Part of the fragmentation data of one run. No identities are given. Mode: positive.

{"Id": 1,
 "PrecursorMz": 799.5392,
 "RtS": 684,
 "mass": [158.961, 185.047, 226.951, 294.943, 301.220, 373.179, 375.020, 430.908, 498.909, 519.292, 520.289, 521.309, 522.311, 634.866, 729.585, 735.494, 736.483, 799.529],
 "height": [8, 12, 22, 8, 8, 8, 9, 11, 12, 15, 16, 42, 9, 9, 10, 13, 9, 100]}

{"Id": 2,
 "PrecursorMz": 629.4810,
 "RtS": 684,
 "mass": [142.939, 147.126, 180.107, 225.035, 257.255, 282.273, 294.936, 312.306, 329.111, 362.928, 430.907, 455.340, 465.878, 548.424, 572.411, 598.912, 627.456, 629.476],
 "height": [9, 10, 10, 7, 11, 9, 7, 9, 7, 9, 13, 7, 7, 7, 7, 9, 8, 100]}

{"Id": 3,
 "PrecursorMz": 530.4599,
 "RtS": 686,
 "mass": [90.981, 158.965, 226.948, 253.153, 258.104, 264.264, 275.182, 292.963, 362.930, 368.284, 443.390, 451.787, 480.437, 496.825, 523.218, 527.420, 528.444, 530.452],
 "height": [5, 4, 9, 10, 4, 4, 4, 4, 4, 5, 5, 4, 4, 4, 5, 4, 7, 100]}

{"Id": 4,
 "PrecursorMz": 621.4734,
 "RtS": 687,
 "mass": [138.030, 163.114, 211.055, 311.296, 312.316, 313.295, 324.258, 407.276, 418.877, 420.894, 461.356, 477.362, 478.352, 589.481, 603.461, 619.423, 619.561, 621.467],
 "height": [10, 6, 10, 9, 7, 7, 7, 12, 6, 7, 6, 6, 8, 8, 8, 16, 7, 100]}

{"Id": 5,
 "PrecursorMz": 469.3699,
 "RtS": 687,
 "mass": [204.036, 214.262, 221.821, 258.888, 268.961, 284.161, 336.926, 351.299, 360.268, 366.095, 408.963, 447.178, 466.334, 466.526, 467.274, 467.332, 467.541, 467.790],
 "height": [37, 36, 33, 33, 32, 34, 32, 36, 30, 52, 34, 32, 45, 43, 33, 34, 100, 36]}

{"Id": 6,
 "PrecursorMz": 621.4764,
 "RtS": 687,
 "mass": [139.033, 149.094, 181.047, 212.060, 222.124, 282.316, 289.169, 311.294, 335.255, 340.353, 379.243, 405.200, 407.266, 507.369, 533.379, 619.433, 619.501, 621.467],
 "height": [10, 10, 10, 15, 11, 12, 11, 18, 22, 13, 13, 9, 28, 12, 12, 31, 17, 100]}

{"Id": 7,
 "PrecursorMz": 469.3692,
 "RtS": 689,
 "mass": [118.978, 149.131, 157.075, 174.936, 200.952, 226.950, 242.276, 265.969, 269.966, 301.175, 317.916, 354.377, 400.965, 466.298, 466.527, 467.291, 467.353, 467.537],
 "height": [25, 29, 27, 24, 25, 23, 29, 25, 27, 23, 29, 24, 28, 31, 68, 26, 25, 100]}

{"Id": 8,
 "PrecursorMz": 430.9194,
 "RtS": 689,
 "mass": [96.016, 147.079, 149.095, 158.907, 158.963, 163.109, 177.093, 215.137, 226.951, 227.959, 228.966, 294.945, 317.249, 362.921, 401.335, 428.315, 428.987, 429.374],
 "height": [6, 5, 5, 6, 12, 5, 5, 5, 100, 8, 6, 5, 5, 8, 9, 7, 5, 32]}

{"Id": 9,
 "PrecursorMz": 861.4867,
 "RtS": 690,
 "mass": [158.897, 158.964, 226.953, 270.993, 308.190, 320.868, 359.099, 441.295, 442.300, 443.215, 455.845, 486.833, 583.251, 605.237, 644.437, 791.502, 796.789, 861.479],
 "height": [7, 9, 7, 11, 7, 11, 7, 39, 24, 7, 7, 7, 30, 10, 9, 10, 7, 100]}

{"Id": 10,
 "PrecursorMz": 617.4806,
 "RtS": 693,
 "mass": [138.034, 162.996, 200.956, 207.102, 226.955, 295.159, 304.176, 309.255, 313.271, 335.245, 449.311, 453.237, 494.548, 519.362, 520.357, 550.530, 560.810, 585.347],
 "height": [36, 31, 31, 32, 37, 49, 31, 30, 34, 31, 45, 31, 31, 100, 38, 30, 37, 37]}

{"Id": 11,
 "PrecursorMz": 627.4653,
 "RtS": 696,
 "mass": [226.950, 354.905, 362.926, 420.886, 430.912, 488.876, 490.318, 498.906, 566.884, 584.874, 624.382, 624.511, 624.626, 624.658, 625.379, 625.437, 625.628, 627.459],
 "height": [7, 3, 3, 3, 6, 3, 2, 3, 3, 3, 3, 3, 4, 4, 3, 4, 5, 100]}

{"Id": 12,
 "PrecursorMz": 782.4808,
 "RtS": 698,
 "mass": [185.040, 207.965, 226.951, 272.005, 331.129, 335.238, 421.302, 461.331, 501.269, 509.304, 547.092, 555.222, 559.392, 647.496, 648.494, 723.458, 779.505, 779.629],
 "height": [32, 34, 61, 35, 32, 39, 35, 32, 32, 33, 34, 70, 44, 100, 50, 63, 43, 32]}

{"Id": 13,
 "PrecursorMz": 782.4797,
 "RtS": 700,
 "mass": [118.120, 138.034, 226.952, 430.918, 445.227, 504.249, 506.234, 555.220, 559.392, 570.461, 612.959, 647.487, 648.491, 779.502, 779.560, 780.515, 780.669, 782.474],
 "height": [8, 8, 12, 10, 9, 12, 10, 20, 15, 8, 8, 29, 19, 9, 9, 9, 10, 100]}

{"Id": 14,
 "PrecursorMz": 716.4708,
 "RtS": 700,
 "mass": [138.032, 171.142, 226.952, 262.156, 301.209, 305.214, 379.919, 407.276, 529.352, 569.378, 631.428, 647.485, 648.490, 650.446, 669.462, 671.479, 714.460, 716.463],
 "height": [13, 11, 33, 11, 16, 11, 14, 15, 12, 11, 11, 100, 29, 14, 37, 13, 19, 86]}

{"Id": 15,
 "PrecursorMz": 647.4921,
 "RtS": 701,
 "mass": [138.029, 313.274, 362.930, 394.272, 407.276, 477.358, 478.359, 507.365, 517.386, 518.395, 519.399, 550.388, 559.398, 560.400, 629.474, 630.479, 645.469, 647.486],
 "height": [3, 4, 4, 6, 4, 5, 8, 5, 5, 18, 4, 6, 38, 14, 21, 13, 5, 100]}

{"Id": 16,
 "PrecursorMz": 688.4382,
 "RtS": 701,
 "mass": [133.068, 139.105, 211.056, 226.949, 277.240, 420.889, 430.912, 460.242, 515.455, 556.908, 585.385, 619.427, 650.435, 685.442, 685.545, 685.640, 686.441, 688.431],
 "height": [5, 5, 5, 5, 5, 5, 8, 6, 5, 5, 5, 7, 8, 8, 10, 5, 11, 100]}

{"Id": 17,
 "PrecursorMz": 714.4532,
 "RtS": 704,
 "mass": [158.963, 164.072, 216.926, 226.951, 256.882, 258.032, 263.173, 309.167, 375.244, 378.896, 519.348, 559.397, 560.402, 647.489, 648.494, 669.481, 711.535, 714.449],
 "height": [16, 9, 10, 19, 9, 8, 9, 9, 8, 9, 11, 22, 14, 38, 19, 27, 10, 100]}

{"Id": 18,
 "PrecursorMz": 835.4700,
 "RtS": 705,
 "mass": [158.964, 226.951, 230.996, 270.982, 278.149, 362.928, 383.310, 413.264, 430.912, 498.899, 566.888, 607.254, 634.891, 702.857, 703.857, 770.837, 835.466, 835.480],
 "height": [16, 100, 18, 13, 11, 31, 11, 12, 32, 11, 15, 11, 26, 24, 17, 16, 13, 14]}

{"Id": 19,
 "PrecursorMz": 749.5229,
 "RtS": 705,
 "mass": [158.967, 201.170, 226.949, 362.927, 469.281, 470.276, 495.290, 498.898, 709.383, 710.386, 711.380, 712.381, 713.388, 745.830, 746.846, 747.522, 747.845, 749.517],
 "height": [4, 3, 7, 4, 11, 3, 4, 4, 40, 15, 14, 13, 4, 3, 10, 3, 10, 100]}

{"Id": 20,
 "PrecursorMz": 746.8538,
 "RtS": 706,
 "mass": [211.205, 226.961, 285.245, 337.275, 447.290, 469.279, 470.277, 471.277, 521.307, 522.313, 523.319, 588.466, 693.336, 702.758, 709.379, 710.382, 711.382, 746.844],
 "height": [12, 10, 27, 15, 13, 100, 30, 11, 77, 31, 13, 10, 10, 10, 90, 32, 28, 17]}

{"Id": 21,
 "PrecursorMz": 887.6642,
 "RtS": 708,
 "mass": [52.984, 216.929, 226.953, 311.266, 353.061, 362.920, 469.280, 515.355, 620.443, 634.893, 680.433, 749.514, 750.517, 751.515, 752.533, 885.474, 885.638, 887.653],
 "height": [8, 8, 9, 7, 8, 11, 18, 7, 9, 8, 7, 100, 58, 25, 12, 9, 9, 50]}

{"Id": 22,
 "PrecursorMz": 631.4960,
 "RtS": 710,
 "mass": [158.965, 159.978, 210.137, 226.951, 273.695, 327.204, 362.927, 381.293, 429.957, 430.908, 498.883, 511.579, 518.468, 598.400, 628.458, 629.406, 629.468, 631.489],
 "height": [28, 9, 8, 39, 8, 9, 24, 9, 8, 20, 13, 8, 9, 8, 9, 9, 15, 100]}

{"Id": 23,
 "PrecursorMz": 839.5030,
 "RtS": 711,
 "mass": [104.108, 226.914, 226.953, 305.941, 353.266, 362.925, 455.387, 566.889, 613.480, 614.481, 615.495, 634.874, 702.862, 702.999, 800.306, 812.474, 837.469, 839.494],
 "height": [9, 9, 100, 8, 9, 18, 10, 25, 35, 20, 16, 12, 20, 9, 11, 9, 10, 47]}

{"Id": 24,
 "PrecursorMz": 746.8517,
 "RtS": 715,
 "mass": [101.032, 226.955, 362.923, 430.928, 469.276, 470.278, 521.304, 631.419, 653.313, 693.352, 694.358, 695.346, 709.380, 710.385, 711.383, 743.626, 744.822, 746.845],
 "height": [4, 5, 5, 3, 10, 3, 4, 4, 4, 5, 4, 5, 100, 38, 23, 3, 4, 10]}

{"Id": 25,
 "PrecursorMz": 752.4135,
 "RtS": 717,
 "mass": [162.944, 226.951, 469.284, 470.270, 507.831, 521.304, 653.301, 693.343, 695.342, 696.356, 709.377, 710.379, 711.379, 711.711, 712.379, 713.382, 749.518, 750.521],
 "height": [3, 3, 3, 4, 2, 2, 2, 6, 4, 3, 100, 50, 46, 2, 24, 5, 12, 9]}

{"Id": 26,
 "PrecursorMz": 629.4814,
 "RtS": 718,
 "mass": [158.967, 198.090, 212.162, 226.951, 233.187, 294.860, 317.212, 388.859, 406.188, 420.790, 430.917, 464.525, 493.137, 541.237, 543.471, 559.494, 598.892, 626.635],
 "height": [81, 50, 55, 51, 50, 47, 54, 54, 51, 49, 98, 52, 57, 55, 51, 81, 56, 100]}

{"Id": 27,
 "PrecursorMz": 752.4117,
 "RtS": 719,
 "mass": [226.955, 313.270, 469.265, 470.282, 521.299, 693.352, 694.355, 709.296, 709.381, 709.460, 710.383, 711.379, 712.384, 713.383, 714.395, 748.854, 749.521, 750.517],
 "height": [4, 4, 5, 4, 4, 5, 5, 3, 100, 5, 51, 57, 19, 8, 3, 3, 17, 12]}

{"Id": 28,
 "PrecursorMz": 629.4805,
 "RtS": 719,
 "mass": [158.968, 226.971, 230.920, 235.143, 313.275, 313.299, 350.265, 362.928, 373.234, 497.005, 533.404, 545.981, 560.545, 567.688, 627.336, 627.470, 627.642, 629.475],
 "height": [5, 6, 5, 5, 7, 10, 6, 6, 6, 5, 5, 5, 5, 5, 5, 6, 5, 100]}

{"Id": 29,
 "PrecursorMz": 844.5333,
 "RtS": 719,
 "mass": [224.010, 299.067, 323.192, 497.305, 498.308, 499.322, 519.294, 522.301, 530.438, 615.495, 775.534, 776.536, 777.539, 778.520, 797.517, 798.526, 841.505, 842.515],
 "height": [3, 4, 4, 19, 5, 4, 9, 4, 3, 3, 100, 70, 19, 4, 5, 6, 4, 4]}

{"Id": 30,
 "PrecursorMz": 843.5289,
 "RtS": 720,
 "mass": [281.058, 299.072, 475.325, 497.312, 498.313, 499.306, 519.295, 775.533, 776.537, 777.543, 778.542, 797.515, 798.520],
 "height": [2, 3, 2, 13, 3, 2, 4, 100, 51, 19, 5, 9, 4]}

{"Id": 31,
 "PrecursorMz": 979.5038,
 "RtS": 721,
 "mass": [158.967, 226.951, 281.068, 299.071, 364.936, 497.312, 503.317, 519.292, 537.299, 538.317, 559.278, 775.534, 776.536, 777.538, 797.519, 933.483, 934.503, 976.503],
 "height": [13, 17, 10, 11, 9, 31, 11, 14, 10, 12, 14, 100, 52, 20, 25, 22, 30, 9]}

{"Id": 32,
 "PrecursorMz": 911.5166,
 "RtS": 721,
 "mass": [203.046, 238.119, 333.174, 335.159, 390.302, 495.564, 497.200, 497.307, 519.293, 631.253, 775.534, 776.536, 776.865, 777.539, 778.538, 798.511, 865.470, 908.729],
 "height": [2, 2, 2, 2, 2, 3, 2, 10, 6, 3, 100, 51, 3, 12, 4, 2, 3, 3]}

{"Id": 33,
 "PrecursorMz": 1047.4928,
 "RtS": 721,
 "mass": [453.288, 497.304, 537.300, 559.302, 569.378, 649.278, 775.533, 775.674, 776.366, 776.532, 777.542, 797.512, 798.526, 799.493, 865.524, 1001.477, 1002.480, 1003.513],
 "height": [7, 10, 9, 9, 9, 8, 100, 11, 7, 45, 15, 20, 11, 8, 14, 20, 13, 8]}

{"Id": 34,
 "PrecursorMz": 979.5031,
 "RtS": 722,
 "mass": [226.952, 299.064, 430.916, 497.311, 519.290, 537.300, 559.286, 702.889, 775.530, 776.532, 777.538, 778.544, 797.512, 798.522, 933.490, 934.495, 977.645, 979.498],
 "height": [11, 6, 8, 15, 6, 9, 13, 7, 100, 35, 10, 7, 5, 7, 13, 9, 5, 6]}

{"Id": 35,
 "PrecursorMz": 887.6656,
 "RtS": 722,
 "mass": [275.153, 323.145, 465.398, 495.568, 504.916, 541.275, 556.875, 566.877, 575.440, 719.588, 749.508, 775.533, 776.522, 837.733, 883.751, 884.575, 885.567, 887.657],
 "height": [7, 9, 7, 7, 7, 7, 7, 8, 8, 8, 17, 16, 11, 8, 13, 7, 7, 100]}

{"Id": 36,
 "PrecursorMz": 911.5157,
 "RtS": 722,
 "mass": [226.948, 427.254, 430.916, 495.565, 497.307, 498.307, 519.294, 520.301, 702.894, 773.351, 774.933, 775.533, 776.538, 777.537, 777.629, 778.539, 778.714, 909.642],
 "height": [4, 3, 3, 4, 11, 4, 5, 4, 3, 3, 3, 100, 38, 8, 3, 7, 3, 4]}

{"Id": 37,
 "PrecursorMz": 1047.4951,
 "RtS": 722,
 "mass": [226.953, 430.916, 497.299, 519.287, 559.287, 559.300, 629.475, 630.578, 665.475, 775.534, 776.536, 777.540, 778.526, 797.512, 798.535, 931.593, 1001.480, 1002.489],
 "height": [11, 10, 9, 11, 8, 8, 10, 8, 9, 100, 35, 25, 10, 13, 7, 8, 20, 12]}

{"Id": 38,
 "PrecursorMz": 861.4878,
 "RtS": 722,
 "mass": [207.093, 226.953, 249.147, 271.208, 359.221, 410.843, 441.293, 442.301, 533.371, 537.318, 583.252, 584.264, 605.168, 605.239, 607.266, 608.286, 858.579, 859.546],
 "height": [17, 18, 15, 16, 15, 17, 100, 23, 18, 17, 60, 28, 16, 22, 15, 16, 22, 22]}

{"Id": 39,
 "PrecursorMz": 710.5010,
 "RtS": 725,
 "mass": [175.116, 226.964, 432.906, 437.178, 439.200, 495.263, 496.258, 497.273, 551.328, 607.401, 644.427, 648.432, 663.455, 664.467, 677.415, 681.452, 707.118, 710.499],
 "height": [11, 13, 10, 10, 16, 26, 11, 13, 33, 14, 10, 10, 30, 10, 9, 11, 9, 100]}

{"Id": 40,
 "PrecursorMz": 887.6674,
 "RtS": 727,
 "mass": [205.783, 207.139, 226.950, 292.217, 396.348, 420.921, 592.823, 663.414, 685.423, 749.528, 772.470, 775.535, 782.515, 787.536, 830.672, 872.701, 884.607, 887.656],
 "height": [9, 14, 22, 11, 9, 8, 9, 11, 8, 11, 9, 21, 8, 9, 9, 9, 10, 100]}

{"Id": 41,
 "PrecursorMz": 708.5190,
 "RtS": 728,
 "mass": [227.006, 363.009, 383.229, 439.307, 440.321, 495.386, 496.389, 497.397, 551.460, 552.465, 607.534, 608.531, 663.612, 664.611, 665.624, 705.573, 705.654, 706.643],
 "height": [7, 6, 8, 11, 7, 63, 16, 11, 33, 11, 12, 7, 100, 45, 11, 6, 9, 9]}

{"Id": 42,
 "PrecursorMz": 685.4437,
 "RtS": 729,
 "mass": [685.765],
 "height": [100]}

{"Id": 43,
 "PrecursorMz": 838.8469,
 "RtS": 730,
 "mass": [159.041, 160.049, 175.207, 176.215, 227.060, 295.082, 363.094, 497.548, 567.159, 567.277, 635.177, 695.869, 703.202, 704.206, 771.213, 772.223, 775.901, 776.901],
 "height": [16, 10, 27, 10, 100, 13, 14, 22, 33, 11, 40, 10, 39, 16, 19, 14, 96, 31]}

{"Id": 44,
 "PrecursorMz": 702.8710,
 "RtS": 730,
 "mass": [159.040, 227.061, 228.068, 295.082, 363.097, 364.105, 431.120, 432.113, 439.397, 495.502, 499.138, 551.589, 567.157, 569.639, 636.733, 637.705, 663.773, 700.798],
 "height": [43, 100, 14, 12, 20, 10, 69, 10, 11, 30, 20, 19, 26, 12, 9, 11, 25, 10]}

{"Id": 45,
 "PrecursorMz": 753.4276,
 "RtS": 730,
 "mass": [94.110, 227.060, 323.324, 363.099, 495.510, 655.634, 685.765, 686.769, 687.773, 693.683, 695.682, 709.722, 710.725, 711.718, 712.724, 713.729, 750.883, 751.873],
 "height": [19, 14, 10, 18, 10, 9, 100, 43, 18, 11, 17, 59, 29, 52, 26, 13, 19, 12]}

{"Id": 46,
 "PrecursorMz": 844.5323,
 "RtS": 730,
 "mass": [227.061, 259.198, 361.354, 371.334, 380.086, 431.130, 498.557, 520.543, 615.794, 703.188, 775.902, 776.908, 777.141, 777.909, 778.928, 798.915, 799.900, 841.901],
 "height": [18, 10, 8, 9, 8, 10, 13, 16, 10, 9, 100, 61, 10, 11, 8, 10, 9, 10]}

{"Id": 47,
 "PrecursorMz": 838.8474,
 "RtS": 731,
 "mass": [144.120, 159.005, 175.162, 176.194, 227.005, 227.152, 363.013, 431.018, 497.429, 499.023, 567.028, 583.379, 635.027, 703.034, 704.042, 775.718, 776.727, 797.700],
 "height": [10, 9, 10, 15, 100, 9, 34, 20, 15, 14, 20, 10, 22, 36, 10, 58, 11, 15]}

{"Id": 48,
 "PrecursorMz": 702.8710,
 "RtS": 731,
 "mass": [45.072, 135.101, 159.001, 227.004, 228.008, 253.800, 363.016, 427.371, 431.018, 432.017, 495.380, 499.024, 567.027, 637.561, 663.612, 699.649, 699.917, 700.687],
 "height": [10, 10, 48, 99, 15, 12, 54, 15, 100, 18, 35, 27, 28, 12, 15, 10, 11, 11]}

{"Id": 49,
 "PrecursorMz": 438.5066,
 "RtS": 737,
 "mass": [312.871, 313.092, 319.888, 371.255, 388.918, 436.405],
 "height": [97, 95, 78, 54, 100, 86]}

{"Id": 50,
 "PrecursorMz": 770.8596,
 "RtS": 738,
 "mass": [46.912, 159.002, 189.202, 227.006, 309.804, 340.108, 363.014, 364.012, 431.018, 447.359, 497.437, 499.022, 567.030, 570.506, 635.029, 703.030, 766.775, 767.908],
 "height": [9, 13, 10, 100, 7, 8, 37, 8, 16, 8, 10, 21, 24, 8, 32, 13, 7, 8]}

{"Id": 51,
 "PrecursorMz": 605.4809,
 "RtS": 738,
 "mass": [203.100, 215.139, 216.144, 227.086, 285.319, 336.998, 363.018, 405.028, 407.370, 415.198, 520.709, 530.790, 562.629, 586.484, 592.763, 602.501, 603.546, 603.637],
 "height": [46, 66, 53, 48, 37, 37, 39, 43, 38, 43, 63, 40, 41, 45, 50, 39, 100, 38]}

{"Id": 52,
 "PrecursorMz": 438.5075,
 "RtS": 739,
 "mass": [197.816, 247.144, 371.252, 404.294],
 "height": [46, 52, 100, 59]}

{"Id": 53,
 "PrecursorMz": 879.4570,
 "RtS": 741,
 "mass": [216.920, 217.103, 226.951, 226.980, 232.957, 362.922, 441.315, 457.262, 555.218, 557.241, 583.254, 781.865, 811.243, 811.462, 812.461, 813.464, 814.458, 879.449],
 "height": [7, 9, 35, 9, 8, 9, 10, 11, 20, 8, 25, 8, 8, 100, 30, 24, 11, 48]}

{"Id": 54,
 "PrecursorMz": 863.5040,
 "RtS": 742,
 "mass": [208.945, 226.956, 320.071, 329.024, 349.230, 362.927, 412.919, 434.883, 441.296, 462.846, 503.298, 583.256, 607.246, 685.655, 813.463, 861.458, 861.786, 863.492],
 "height": [12, 16, 13, 12, 12, 17, 12, 12, 17, 13, 11, 19, 15, 13, 14, 16, 15, 100]}

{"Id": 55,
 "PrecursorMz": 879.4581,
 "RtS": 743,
 "mass": [158.962, 190.090, 226.952, 232.947, 283.975, 345.017, 348.293, 362.928, 442.302, 555.219, 556.228, 574.952, 583.252, 811.464, 812.458, 813.454, 876.493, 879.449],
 "height": [7, 7, 25, 7, 7, 8, 7, 11, 9, 7, 12, 7, 23, 100, 41, 13, 12, 56]}

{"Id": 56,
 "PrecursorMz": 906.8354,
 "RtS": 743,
 "mass": [158.965, 226.951, 362.929, 430.910, 498.898, 566.878, 585.355, 614.260, 627.235, 631.272, 634.871, 635.884, 702.863, 770.848, 773.571, 776.549, 838.470, 839.480],
 "height": [26, 100, 29, 21, 13, 15, 11, 11, 16, 11, 27, 14, 33, 24, 11, 11, 15, 16]}

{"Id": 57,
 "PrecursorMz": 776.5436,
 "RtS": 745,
 "mass": [113.106, 158.964, 185.039, 226.952, 295.945, 301.172, 313.276, 360.254, 374.152, 433.140, 494.581, 497.306, 498.313, 519.291, 583.261, 774.871, 775.011, 776.534],
 "height": [18, 27, 19, 34, 18, 16, 23, 17, 20, 23, 16, 38, 18, 25, 16, 19, 18, 100]}

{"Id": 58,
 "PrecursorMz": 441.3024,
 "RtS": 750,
 "mass": [158.972, 181.190, 186.080, 243.930, 326.882, 369.190, 371.161, 406.219, 406.713, 421.721, 431.426, 434.661, 438.498, 439.142, 439.273, 439.501, 439.776, 441.296],
 "height": [3, 4, 3, 3, 3, 3, 5, 3, 3, 3, 3, 3, 7, 4, 3, 4, 3, 100]}

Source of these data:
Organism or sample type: Cyanobacteria
Acquired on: maXis
Preparation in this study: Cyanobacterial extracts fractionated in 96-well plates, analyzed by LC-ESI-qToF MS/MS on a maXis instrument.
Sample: method: LC-ESI-qToF MS/MS, maXis
Project: Cyanobacteria
MassIVE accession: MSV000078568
